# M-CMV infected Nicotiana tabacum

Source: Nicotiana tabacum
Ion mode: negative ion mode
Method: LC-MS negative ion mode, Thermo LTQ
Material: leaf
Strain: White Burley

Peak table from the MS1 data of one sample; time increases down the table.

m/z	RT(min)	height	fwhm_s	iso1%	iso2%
371.2	4.25	2.5e3	3	-	-
223.1	4.25	1.9e3	3	-	-
819.4	4.25	1.6e3	2	-	-
832.3	4.25	9.7e2	4	-	-
625.5	4.25	7.9e2	9	61	-
196.1	4.25	7.6e2	4	-	-
488.1	4.25	7.5e2	4	-	-
421.4	4.25	6.3e2	6	-	-
445.2	4.25	6.1e2	1	-	-
869.5	4.25	5.9e2	7	-	-
236.2	4.25	1.9e3	1	-	-
346.1	4.25	1.6e3	3	-	-
663.2	4.25	1.4e3	7	-	-
356.6	4.25	1.3e3	6	-	-
799.3	4.25	1.1e3	3	-	-
373.2	4.25	7.8e2	5	-	-
267.1	4.25	6.9e2	25	-	-
325.3	4.26	3.8e3	4	33	-
272.9	4.26	1.7e3	3	-	-
111.1	4.26	1.5e3	3	-	-
341.2	4.26	1.1e3	2	-	-
347.2	4.26	8.5e2	4	-	-
293.2	4.26	8.2e2	8	-	-
263.1	4.26	7.8e2	4	-	-
644.3	4.26	6.9e2	3	-	-
683.4	4.26	6.8e2	5	-	-
310.1	4.27	3.2e3	2	-	-
312.2	4.27	2.1e3	2	-	-
313.2	4.27	8.4e2	11	-	-
265.1	4.27	7.9e2	11	-	-
843.3	4.27	7.8e2	2	-	-
722.4	4.27	6.0e2	5	-	-
449.2	4.28	4.0e3	4	-	-
689.4	4.28	2.6e3	2	-	-
834.6	4.28	1.5e3	3	-	-
314.5	4.28	1.0e3	5	-	-
726.6	4.28	8.3e2	4	-	-
531.3	4.28	7.9e2	5	-	-
711.4	4.28	6.4e2	4	-	-
732.6	4.28	6.3e2	6	-	-
